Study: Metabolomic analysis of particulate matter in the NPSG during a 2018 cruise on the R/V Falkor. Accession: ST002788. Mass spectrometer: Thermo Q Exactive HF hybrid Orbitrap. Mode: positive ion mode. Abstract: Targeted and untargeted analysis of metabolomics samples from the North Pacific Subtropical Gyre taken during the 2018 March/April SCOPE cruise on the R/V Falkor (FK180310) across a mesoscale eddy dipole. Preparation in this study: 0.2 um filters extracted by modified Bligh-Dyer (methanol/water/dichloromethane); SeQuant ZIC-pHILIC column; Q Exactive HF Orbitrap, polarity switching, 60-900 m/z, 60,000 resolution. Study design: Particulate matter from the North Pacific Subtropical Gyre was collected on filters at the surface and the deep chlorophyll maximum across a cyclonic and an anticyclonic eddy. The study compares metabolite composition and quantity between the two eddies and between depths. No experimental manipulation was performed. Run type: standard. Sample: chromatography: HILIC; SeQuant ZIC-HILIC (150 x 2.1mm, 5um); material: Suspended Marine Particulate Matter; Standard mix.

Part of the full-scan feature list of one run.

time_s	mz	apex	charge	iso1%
235	101.026	4.3e4	-	-
235	165.127	4.2e4	-	-
235	149.133	4.2e4	-	-
236	163.112	6.7e4	-	-
236	136.076	4.8e4	-	-
236	330.191	4.3e4	-	-
237	579.137	2.1e5	-	-
237	241.143	1.4e5	-	-
237	331.100	1.3e5	-	-
237	479.192	7.4e4	-	-
237	169.050	7.3e4	-	-
237	346.186	7.3e4	-	-
237	211.096	6.8e4	-	-
237	243.207	6.7e4	-	-
237	289.164	6.7e4	-	-
237	115.087	6.4e4	-	-
237	237.987	6.0e4	-	-
237	123.964	5.8e4	-	-
237	284.295	5.4e4	-	-
238	148.087	7.0e4	-	-
238	278.211	6.4e4	-	-
238	276.108	6.0e4	-	-
238	256.263	5.2e4	-	-
238	223.096	4.8e4	-	-
238	372.078	4.7e4	-	-
239	277.199	6.3e4	-	-
239	85.077	4.4e4	-	-
240	280.263	1.5e5	-	-
240	214.144	5.7e4	-	-
240	153.102	5.3e4	-	-
240	249.153	4.4e4	-	-
241	179.107	2.1e5	-	-
241	202.108	8.7e4	-	-
241	295.190	4.5e4	-	-
241	225.123	4.3e4	-	-
242	336.326	8.9e4	-	-
242	183.138	5.8e4	-	-
242	129.066	5.7e4	-	-
242	143.067	6.3e4	-	-
242	130.050	5.4e4	-	-
242	246.149	4.7e4	-	-
242	357.191	4.6e4	-	-
243	196.133	6.7e4	-	-
243	239.021	6.4e4	-	-
243	85.065	6.3e4	-	-
243	197.008	6.0e4	-	-
243	189.113	4.8e4	-	-
243	178.123	4.7e4	-	-
243	196.097	4.5e4	-	-
243	316.212	4.5e4	-	-
243	288.290	4.4e4	-	-
243	149.060	4.1e4	-	-
244	339.129	2.8e5	1	17
244	150.091	8.3e4	-	-
244	95.050	7.9e4	-	-
244	458.882	5.5e4	-	-
244	154.123	5.3e4	-	-
244	226.144	4.6e4	-	-
244	295.152	4.5e4	-	-
244	414.989	4.5e4	-	-
244	147.080	4.2e4	-	-
244	119.090	4.2e4	-	-
245	269.035	8.2e4	-	-
245	98.069	6.5e4	-	-
245	422.238	6.0e4	-	-
245	108.081	5.2e4	-	-
245	308.207	5.1e4	-	-
245	175.112	4.5e4	-	-
245	161.132	4.4e4	-	-
245	219.134	4.2e4	-	-
246	290.160	2.2e5	-	-
246	141.091	2.2e5	-	-
246	84.056	7.3e4	-	-
246	311.185	6.7e4	-	-
246	239.164	6.3e4	-	-
246	434.238	5.0e4	-	-
246	136.022	4.9e4	-	-
246	251.164	4.3e4	-	-
247	438.270	6.1e4	-	-
247	337.205	4.4e4	-	-
247	335.189	4.4e4	-	-
248	153.091	2.6e5	-	-
248	188.038	1.0e5	-	-
248	107.049	5.1e4	-	-
248	370.963	4.6e4	-	-
249	231.123	6.4e4	-	-
249	120.102	6.0e4	-	-
249	272.149	5.3e4	-	-
250	191.107	5.1e4	-	-
250	221.117	4.5e4	-	-
252	139.053	1.6e5	-	-
252	219.134	5.8e4	-	-
252	170.081	4.2e4	-	-
252	141.047	8.7e4	-	-
252	449.089	6.2e4	-	-
252	378.248	4.6e4	-	-
253	119.035	1.5e5	-	-
253	101.026	5.9e4	-	-
253	325.201	5.7e4	-	-
253	199.133	5.5e4	-	-
253	153.127	5.4e4	-	-
253	88.040	5.3e4	-	-
253	203.092	4.2e4	-	-
253	299.185	4.1e4	-	-
254	388.036	1.8e5	-	-
254	392.228	1.6e5	-	-
254	259.100	1.1e5	-	-
254	152.082	1.1e5	-	-
254	113.096	5.9e4	-	-
254	165.062	5.8e4	-	-
254	168.044	4.1e4	-	-
255	447.095	1.1e5	-	-
255	84.081	4.7e4	-	-
255	313.996	4.5e4	-	-
256	83.050	5.4e4	-	-
256	197.081	5.3e4	-	-
256	102.067	4.3e4	-	-
258	94.546	2.8e5	-	-
258	125.090	4.3e4	-	-
260	310.310	9.9e4	-	-
263	123.965	5.2e4	-	-
263	244.191	4.9e4	-	-
263	158.027	4.7e4	-	-
263	96.056	4.3e4	-	-
263	183.113	4.3e4	-	-
264	172.123	1.8e5	2	29
264	112.087	6.1e4	-	-
264	165.008	4.2e4	-	-
264	228.159	4.1e4	-	-
265	215.033	2.3e5	-	-
265	102.022	6.2e4	-	-
265	396.223	4.7e4	-	-
265	198.149	4.6e4	-	-
265	346.186	4.5e4	-	-
265	217.031	4.3e4	-	-
265	225.123	4.2e4	-	-
265	313.143	4.2e4	-	-
266	271.116	4.5e4	-	-
267	256.060	1.3e5	-	-
267	255.123	9.8e4	-	-
267	114.066	9.3e4	-	-
267	167.071	9.0e4	-	-
267	316.087	8.0e4	-	-
267	85.077	6.4e4	-	-
267	154.975	5.2e4	-	-
267	149.060	4.7e4	-	-
267	337.205	4.5e4	-	-
267	450.270	4.3e4	-	-
267	335.189	4.3e4	-	-
268	94.546	2.6e5	-	-
268	176.092	1.9e5	-	-
268	373.093	1.6e5	-	-
268	285.029	1.2e5	-	-
268	213.999	5.7e4	-	-
268	408.259	4.9e4	-	-
268	137.082	4.8e4	-	-
268	137.107	4.7e4	-	-
268	189.113	4.6e4	-	-
268	354.212	4.1e4	-	-
269	283.282	1.0e5	-	-
269	340.197	4.6e4	-	-
270	95.049	7.2e4	-	-
271	227.212	6.7e4	-	-
271	119.069	4.5e4	-	-
271	167.143	4.2e4	-	-
272	108.081	4.6e4	-	-
274	83.050	5.2e4	-	-
275	168.044	4.5e4	-	-
276	175.112	5.6e4	-	-
276	118.123	5.0e4	-	-
276	154.123	5.0e4	-	-
276	136.076	4.5e4	-	-
276	275.149	4.4e4	-	-
277	95.049	7.6e4	-	-
278	163.062	4.7e4	-	-
280	224.095	6.0e4	-	-
280	266.160	5.9e4	-	-
281	354.051	7.4e4	-	-
281	173.081	5.1e4	-	-
281	143.070	5.0e4	-	-
281	450.270	4.6e4	-	-
281	125.090	4.5e4	-	-
281	259.118	4.3e4	-	-
281	185.154	4.1e4	-	-
282	165.062	4.9e4	-	-
282	138.103	4.7e4	-	-
282	298.097	4.5e4	-	-
283	108.045	2.6e5	-	-
283	160.097	1.6e5	-	-
283	195.081	7.3e4	-	-
283	135.067	5.3e4	-	-
283	167.118	4.7e4	-	-
283	378.249	4.7e4	-	-
283	335.189	4.4e4	-	-
283	226.107	4.3e4	-	-
284	127.074	1.6e5	-	-
284	165.063	5.1e4	-	-
285	82.066	7.8e4	-	-
287	176.035	7.4e4	-	-
287	112.087	6.1e4	-	-
